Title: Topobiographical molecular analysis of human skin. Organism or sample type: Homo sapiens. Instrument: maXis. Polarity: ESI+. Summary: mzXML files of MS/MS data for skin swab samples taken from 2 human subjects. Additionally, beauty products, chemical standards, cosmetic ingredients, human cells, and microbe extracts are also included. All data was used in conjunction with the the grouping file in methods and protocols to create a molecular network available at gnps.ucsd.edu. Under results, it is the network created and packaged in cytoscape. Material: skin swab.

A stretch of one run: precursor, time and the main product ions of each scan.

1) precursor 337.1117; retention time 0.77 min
91.0487 741
129.1000 644
149.0688 806
218.0099 741
218.0950 612
265.9105 709
267.8530 612
287.0500 773
308.3692 644
313.9249 612
315.1521 773
322.8657 612
326.2293 999
331.8741 709

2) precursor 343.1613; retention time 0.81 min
105.0349 380
106.0372 100
148.9936 56
162.9257 49
163.0751 999
164.0776 100
193.0471 59
319.1677 62
323.1623 56

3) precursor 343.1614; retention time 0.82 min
105.0344 359
106.0397 69
163.0756 999
164.0773 209

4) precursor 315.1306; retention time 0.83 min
89.8893 70
105.0330 217
106.0330 57
149.0599 999
150.0661 103
151.0662 57
158.0991 54
178.0292 73
185.0887 62
194.1234 57
210.9947 57
219.0563 57
260.9984 68
298.1306 79

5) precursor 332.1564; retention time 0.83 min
105.0329 420
106.0347 73
123.0500 44
149.0600 999
150.0636 193
209.1531 44
210.1579 42
307.1623 40
308.8827 42
313.2144 42
316.1554 50

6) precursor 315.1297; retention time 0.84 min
104.8997 60
105.0328 289
149.0601 999
150.0613 202
151.0612 57
178.0928 67
183.1164 64
210.8704 60
245.1774 62
251.0940 57
287.1207 55
293.8919 53
299.2474 62
313.1631 83

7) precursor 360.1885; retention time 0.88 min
93.9554 49
102.0579 49
105.0328 411
105.9347 55
106.0366 77
163.0754 999
164.0804 161
165.0774 63
170.9691 43
195.0775 57
199.1392 41
247.1272 53
335.2149 51
336.1657 59

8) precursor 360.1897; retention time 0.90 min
105.0337 223
163.0757 999
164.0802 110

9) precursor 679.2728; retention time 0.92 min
191.0026 82
262.0272 89
336.9974 99
337.1038 648
338.1093 293
339.0973 75
346.9139 75
365.1368 999
366.1379 266
367.1447 184
368.0932 68
552.5715 109
631.5353 95
651.5593 78

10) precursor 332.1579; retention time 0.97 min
105.0326 214
149.0597 999
150.0612 146

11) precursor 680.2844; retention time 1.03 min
105.0321 45
144.1884 47
192.7957 56
303.0326 61
334.0690 54
337.1056 651
338.1119 142
339.1017 70
364.0491 61
365.1356 999
366.1386 97
367.1396 47
401.1542 56
534.3641 52

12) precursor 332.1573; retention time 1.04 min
105.0328 156
106.0350 53
123.0147 50
130.0619 50
149.0591 999
150.0614 131
150.9904 55
151.0652 60
257.0493 55
271.1759 53
283.8249 55
293.1799 53
299.1476 57
312.6613 64

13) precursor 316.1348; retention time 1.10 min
105.0336 525
106.0384 121
136.0873 70
145.0134 80
149.0601 999
150.0662 299
177.0886 73
188.0653 80
201.1590 83
227.0952 73
243.1269 73
253.0514 70
290.9644 76
291.1849 76

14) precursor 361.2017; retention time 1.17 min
100.9920 52
105.0329 400
106.0363 74
110.9746 54
160.9999 47
163.0749 999
164.0802 110
165.0748 43
199.0887 43
222.1335 50
269.0909 43
313.0411 52
325.1240 47

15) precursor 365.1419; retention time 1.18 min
101.0600 999
122.9706 463
122.9971 463
124.9631 487
163.0755 463
177.1204 585
183.1057 512
205.0970 512
228.1152 609
268.0873 512
301.2389 634
323.0443 512
327.1817 487
339.2142 609

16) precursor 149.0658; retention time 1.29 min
101.9836 230
103.9548 220
105.0336 999
106.0353 165
107.0477 241
110.9767 472
121.9430 252
123.0808 252
130.0098 274
146.9930 220
147.0606 230

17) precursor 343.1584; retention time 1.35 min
105.0330 709
114.0920 62
117.0052 76
121.0006 62
137.0771 53
157.0831 73
163.0752 999
164.0783 160
182.0921 59
240.2396 65
273.1111 59
273.1768 59
281.1445 56
341.2572 56

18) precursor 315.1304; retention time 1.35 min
105.0335 433
106.0415 78
116.0629 68
149.0596 999
150.0635 220
157.0955 64
161.0402 78
177.0858 115
291.0998 78
303.1848 64
313.1606 68
313.1937 142

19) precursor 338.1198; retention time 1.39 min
137.0469 676
150.9903 741
162.8418 741
167.0760 644
232.8483 676
256.0778 612
276.1426 709
286.1275 612
291.7312 838
311.1919 999
317.1775 580
319.1390 644
335.2093 805
336.1109 934

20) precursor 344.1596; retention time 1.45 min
105.0340 333
106.0391 57
124.0489 55
163.0752 999
164.0804 177
175.0674 49
183.1002 49
185.0796 117
198.1051 70
233.0820 52
279.1644 73
283.0248 52
292.0811 57
327.1923 65

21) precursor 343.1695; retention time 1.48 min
104.9547 54
104.9934 59
105.0329 625
106.0374 70
109.0974 54
123.0786 62
141.1153 54
163.0743 999
164.0783 242
265.1359 54
283.0281 59
295.1339 54
312.0603 59
331.1172 67

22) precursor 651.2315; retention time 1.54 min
155.9835 52
184.0729 59
242.9936 71
244.0175 49
254.0708 49
309.1657 54
316.3709 49
327.1528 52
328.1606 54
337.1025 999
338.1065 298
339.1135 121
365.1330 155
527.3137 52

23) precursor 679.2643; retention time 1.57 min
105.0301 96
132.9807 81
149.0566 108
266.1471 81
335.2185 100
337.1049 509
338.1053 177
365.1352 999
365.3213 81
366.1382 293
396.0254 81
409.0382 85
576.0698 93
676.3358 96

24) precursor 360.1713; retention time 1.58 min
105.0339 418
123.0412 69
154.8161 80
155.0636 63
163.0749 999
164.0766 218
165.0895 80
250.0868 57
281.1747 63
297.1906 72
319.1676 66
323.0121 63
327.1313 74
331.0594 72

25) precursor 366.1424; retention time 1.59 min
146.0303 500
166.9809 631
167.0693 631
243.0980 999
251.0499 605
284.1298 500
319.1569 500
333.8982 500
335.8121 763
342.1839 394
364.1933 500

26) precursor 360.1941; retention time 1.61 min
105.0015 48
105.0329 254
106.0381 128
140.0426 56
149.9926 48
156.0431 53
163.0750 999
164.0775 77
165.0849 48
173.0108 58
223.0857 58
250.0961 48
300.9875 51
309.1726 63

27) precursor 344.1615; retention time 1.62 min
96.9841 49
105.0331 273
106.0355 43
163.0753 999
163.1033 59
164.0777 276
165.0803 54
175.1174 49
181.0664 61
183.0975 61
253.1050 51
313.1219 74

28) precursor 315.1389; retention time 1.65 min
105.0333 230
109.0288 79
116.0651 93
122.0747 68
127.1239 75
149.0594 999
150.0613 108
187.0659 75
219.2210 83
233.2247 68
238.0748 79
291.0524 83
296.0843 72
298.0274 72

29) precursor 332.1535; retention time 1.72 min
105.0339 346
137.0562 70
149.0591 999
150.0623 255
167.0717 78
171.0985 57
176.1003 62
187.1475 62
188.9854 57
222.0831 60
241.1188 57
268.0872 55
295.0930 65
303.1157 55

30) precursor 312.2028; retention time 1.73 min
105.0332 236
110.0718 77
149.0600 999
176.1188 74
184.1079 113
226.0357 74
235.0045 70
236.0574 84
243.0679 70
253.9124 74
254.1691 84
265.0097 91
267.1114 74
296.9746 91

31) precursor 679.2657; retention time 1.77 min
105.0321 44
337.1050 373
338.1071 145
339.1114 47
343.0692 63
365.1360 999
366.1362 409
367.1384 86
412.0558 54
457.2596 47
486.9323 51
543.1145 51
573.7003 49
596.5117 58

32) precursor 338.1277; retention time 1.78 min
115.9538 846
156.0791 961
174.0298 807
189.0510 922
214.1749 769
219.2240 961
220.1936 961
228.0700 846
232.1268 807
243.1020 961
257.2501 807
283.0683 999
297.0020 884
321.1528 922

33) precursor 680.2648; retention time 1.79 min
105.0321 59
138.0263 54
241.8325 72
258.9367 59
313.2169 59
337.1064 651
338.1073 161
339.1154 96
365.1362 999
366.1374 182
367.1380 155
391.0040 67
553.6609 59
625.4785 64

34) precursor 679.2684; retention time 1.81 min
188.9963 59
257.0938 59
267.0788 62
279.9889 57
284.1197 57
337.1025 480
337.1616 62
338.1072 124
339.1068 64
365.1353 999
366.1370 203
367.1274 104
528.6431 64
572.5339 59

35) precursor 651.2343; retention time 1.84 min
157.1030 70
174.9254 73
222.0238 62
243.0028 65
307.1620 101
337.1050 999
338.1031 182
339.1157 88
365.1387 73
369.1086 60
504.1232 62
510.6939 73
564.9846 67
648.9833 67

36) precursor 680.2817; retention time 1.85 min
102.0558 84
139.0326 74
155.9909 87
282.0455 68
337.1048 472
338.1037 220
342.1233 71
365.1344 999
366.1385 233
386.0421 74
468.1145 74
580.5452 78
646.8170 94
668.9146 74

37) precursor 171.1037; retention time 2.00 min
95.0533 263
102.0558 231
109.0264 221
111.0412 252
134.9391 242
139.0472 252
141.0540 999
141.9456 242
150.0486 284
153.1210 242
154.0944 252
158.0365 231
160.9948 221
169.0919 231

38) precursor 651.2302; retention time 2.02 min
139.0420 66
267.1210 66
278.1003 80
291.0829 121
308.0234 61
337.1047 999
338.1060 195
365.1390 74
376.0399 66
457.2084 66
521.5442 63
531.2704 63
647.9756 63
649.5051 63

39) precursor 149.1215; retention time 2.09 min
105.0324 999
106.0351 389
116.0288 244
131.1072 211
131.9978 200
137.1727 222
139.0093 344
143.0375 255

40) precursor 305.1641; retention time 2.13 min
94.0410 198
107.0880 90
122.0388 150
123.0417 86
137.0599 999
138.0616 161
155.0686 86
167.0761 97
202.0370 94
209.0611 105
209.8784 101
285.2761 217
303.1794 109
305.1596 254

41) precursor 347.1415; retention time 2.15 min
95.0099 100
110.0364 298
125.0592 312
126.0640 143
139.0408 129
153.0543 510
154.0617 212
159.0807 117
170.0578 146
176.0951 106
185.0810 999
186.0842 198
203.0218 83
308.0654 86

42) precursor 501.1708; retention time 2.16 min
99.0808 694
137.0595 694
138.0637 638
138.1315 638
186.0882 610
196.1064 805
205.0753 638
236.0666 694
261.1107 999
282.1525 610
283.1520 583
369.1966 666
386.2338 749
473.8150 610

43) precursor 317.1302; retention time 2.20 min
105.0337 602
106.0350 134
149.0274 142
149.0604 999
150.0579 138
151.0384 159
151.0695 113
155.0907 113
194.0609 272
197.0807 247
209.0817 372
219.1022 146
263.0890 247
281.0994 155

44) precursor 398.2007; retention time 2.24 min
109.0599 589
125.0564 640
141.1106 717
151.0368 999
167.0735 948
184.9128 615
210.0830 615
229.1481 794
235.1662 666
252.0276 589
262.1560 589
280.0888 743
307.1622 692
353.2143 589

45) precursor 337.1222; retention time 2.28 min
105.0340 766
121.0924 733
130.0504 999
143.1230 799
149.0638 832
161.1310 733
164.0594 899
177.0963 799
184.0538 933
209.0665 799
224.9158 832
252.9941 733
308.1663 899
314.1746 933

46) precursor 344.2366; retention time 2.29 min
105.0339 197
106.0370 61
140.0520 42
163.0757 999
164.0784 144
186.0636 41
187.1105 59
191.0574 47
225.0948 75
242.1325 41
282.1463 50
327.2006 199

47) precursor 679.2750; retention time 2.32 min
164.0799 71
246.0842 71
265.8325 71
269.1006 71
337.1025 484
337.1726 78
338.1070 124
340.1585 78
365.1362 999
366.1396 348
367.1359 105
391.6806 74
581.9739 71
628.5206 87

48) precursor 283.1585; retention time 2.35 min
111.0584 157
138.0240 164
139.0537 260
153.0945 170
163.0745 200
172.0587 333
197.1268 170
225.1088 170
229.2095 200
243.2323 242
251.0820 279
259.0455 164
265.1419 527
281.1390 999

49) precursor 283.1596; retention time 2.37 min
117.0720 258
127.0567 250
139.0482 396
167.1099 233
207.1391 344
212.0964 250
226.0775 241
227.0712 250
239.1253 276
241.1126 258
249.0488 258
265.0971 267
265.1484 258
281.1352 999

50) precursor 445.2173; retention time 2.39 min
121.1047 85
132.8271 88
159.0794 81
172.0974 95
199.1154 139
217.1196 135
219.0532 81
235.1631 98
247.1306 220
261.1139 108
265.1438 999
266.1442 200
330.1555 88
423.9751 91

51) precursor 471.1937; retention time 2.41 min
156.0756 641
181.0477 999
185.0372 615
227.1790 717
243.0822 973
283.1188 948
283.1502 692
316.1057 666
383.9159 717
403.8509 743
406.2399 769
459.6650 641
468.1840 845
469.1675 871

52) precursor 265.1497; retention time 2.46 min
111.0422 548
129.0706 342
153.0668 226
157.0614 245
158.0699 226
159.0778 413
175.0785 529
187.1077 361
193.0860 999
194.0877 264
211.1128 258
231.1233 264
251.0840 264
263.0803 271

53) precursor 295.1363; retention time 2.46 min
127.1148 621
130.0595 729
136.0894 756
139.0493 675
165.0593 675
216.1229 702
226.9991 702
236.8521 756
253.0226 675
257.2489 891
270.0962 648
275.1158 648
277.1677 999
293.1715 648

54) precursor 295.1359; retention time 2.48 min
139.0500 999
160.0877 391
170.0602 337
181.0636 364
189.0918 500
189.1301 337
195.0995 364
197.1406 378
209.1203 337
212.0065 364
216.1221 472
251.1335 526
277.1121 486
293.1399 351

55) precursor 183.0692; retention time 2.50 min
95.0504 146
97.9689 121
107.0858 96
123.0434 999
137.0593 87
140.0467 355
141.9615 159
155.0709 541
159.0403 93
160.0676 96
163.0803 112
165.0899 112
174.0573 90
181.0788 121

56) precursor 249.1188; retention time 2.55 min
117.0723 441
130.0370 423
132.0606 508
141.0690 457
157.0846 762
171.8387 423
173.0947 542
187.0744 441
189.0887 457
203.0707 423
203.1312 441
213.1191 999
219.1152 491
231.1200 457

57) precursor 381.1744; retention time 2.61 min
121.0421 529
126.0545 509
141.1129 470
141.9645 490
163.0744 549
296.0739 568
303.1501 705
313.1500 509
319.1650 999
325.2181 490
345.1443 744
363.1496 646
364.1431 607
379.1782 764

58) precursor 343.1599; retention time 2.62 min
105.0328 479
106.0391 133
140.0449 79
163.0753 999
165.0619 89
170.1977 79
173.0933 149
174.0953 79
181.0492 197
185.1622 117
211.0814 98
213.1582 79
291.1066 127
294.1338 86

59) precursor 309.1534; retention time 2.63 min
90.9461 500
97.0644 557
110.0756 500
133.0861 519
135.0777 461
142.0735 480
145.0515 538
163.0804 461
168.0591 500
289.0982 480
291.1366 807
301.0695 480
307.1187 999
307.1561 711

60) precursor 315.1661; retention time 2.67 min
103.0532 164
105.0337 449
120.0789 151
131.0479 185
149.0597 877
150.0630 231
151.0393 277
159.0982 130
211.0742 348
212.0776 147
279.1368 999
280.1409 130
295.1278 139
297.1433 164
